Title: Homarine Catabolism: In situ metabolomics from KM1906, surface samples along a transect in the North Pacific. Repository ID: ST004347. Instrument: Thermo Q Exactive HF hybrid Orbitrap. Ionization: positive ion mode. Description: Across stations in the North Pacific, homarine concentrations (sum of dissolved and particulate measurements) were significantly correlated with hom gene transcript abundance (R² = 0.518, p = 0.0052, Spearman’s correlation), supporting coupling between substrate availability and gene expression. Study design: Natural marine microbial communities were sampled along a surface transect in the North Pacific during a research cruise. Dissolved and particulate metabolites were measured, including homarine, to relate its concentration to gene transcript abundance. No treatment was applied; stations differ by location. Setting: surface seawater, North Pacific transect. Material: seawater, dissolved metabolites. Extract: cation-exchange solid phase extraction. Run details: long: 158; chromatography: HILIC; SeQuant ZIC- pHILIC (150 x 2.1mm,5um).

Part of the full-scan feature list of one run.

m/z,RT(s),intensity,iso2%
80.050,887,1.2e5,-
61.040,892,2.9e5,-
341.104,892,1.3e5,-
272.970,897,1.3e5,-
100.076,897,1.8e5,-
95.050,903,2.0e5,-
98.072,904,1.5e5,-
100.076,918,1.8e5,-
124.087,921,2.3e5,-
61.040,922,3.3e5,-
60.045,923,1.4e5,-
396.916,925,1.9e5,-
124.087,938,2.3e5,-
391.961,956,1.7e5,-
100.076,958,1.9e5,-
72.081,986,1.9e5,-
98.072,986,1.5e5,-
80.050,986,1.2e5,-
100.076,988,1.9e5,-
124.087,1003,2.1e5,-
100.076,1016,2.0e5,-
72.081,1016,1.9e5,-
124.087,1019,2.2e5,-
98.072,1022,1.4e5,-
100.076,1026,1.6e5,-
64.016,1042,1.9e5,-
62.982,1043,2.7e5,-
98.072,1043,1.6e5,-
124.087,1045,2.1e5,-
400.887,1046,2.6e5,-
128.954,1052,9.2e5,-
98.072,1054,1.5e5,-
340.866,1064,1.2e5,-
100.076,1065,2.3e5,-
360.906,1065,1.1e5,-
72.081,1066,2.0e5,-
112.062,1066,1.8e5,-
541.796,1066,1.2e5,-
80.050,1066,1.2e5,-
257.933,1067,6.3e6,-
274.959,1067,7.1e5,-
514.859,1067,6.5e5,-
279.915,1067,3.8e5,-
335.910,1068,1.5e5,-
262.888,1069,2.0e6,-
519.814,1069,5.1e5,-
524.769,1069,2.5e5,-
119.069,1069,2.4e5,-
60.045,1069,1.8e5,-
546.751,1069,1.6e5,-
325.897,1070,2.3e5,-
303.915,1070,1.2e5,-
284.870,1071,8.3e5,-
306.852,1072,2.1e5,-
124.087,1085,1.8e5,-
100.076,1097,2.0e5,-
337.899,1098,4.2e5,-
342.855,1098,1.7e5,-
364.836,1098,1.4e5,-
124.087,1104,1.8e5,-
124.087,1109,1.8e5,-
72.081,1125,1.8e5,-
100.076,1126,2.1e5,-
124.087,1139,1.8e5,-
72.081,1173,2.2e5,-
100.076,1173,2.2e5,-
112.062,1173,1.4e5,-
124.087,1178,1.9e5,-
80.050,1178,1.2e5,-
124.087,1215,1.8e5,-
119.069,1216,2.4e5,-
60.045,1216,2.3e5,-
61.040,1217,5.6e5,-
75.100,1217,1.2e5,-
100.076,1235,2.1e5,-
60.045,1256,2.3e5,-
100.076,1259,1.8e5,-
60.045,1275,2.2e5,-
100.076,1276,2.1e5,-
112.062,1276,1.7e5,-
119.069,1279,2.5e5,-
60.045,1287,2.2e5,-
119.069,1300,2.2e5,-
62.061,1310,3.0e5,-
75.056,1311,4.1e5,-
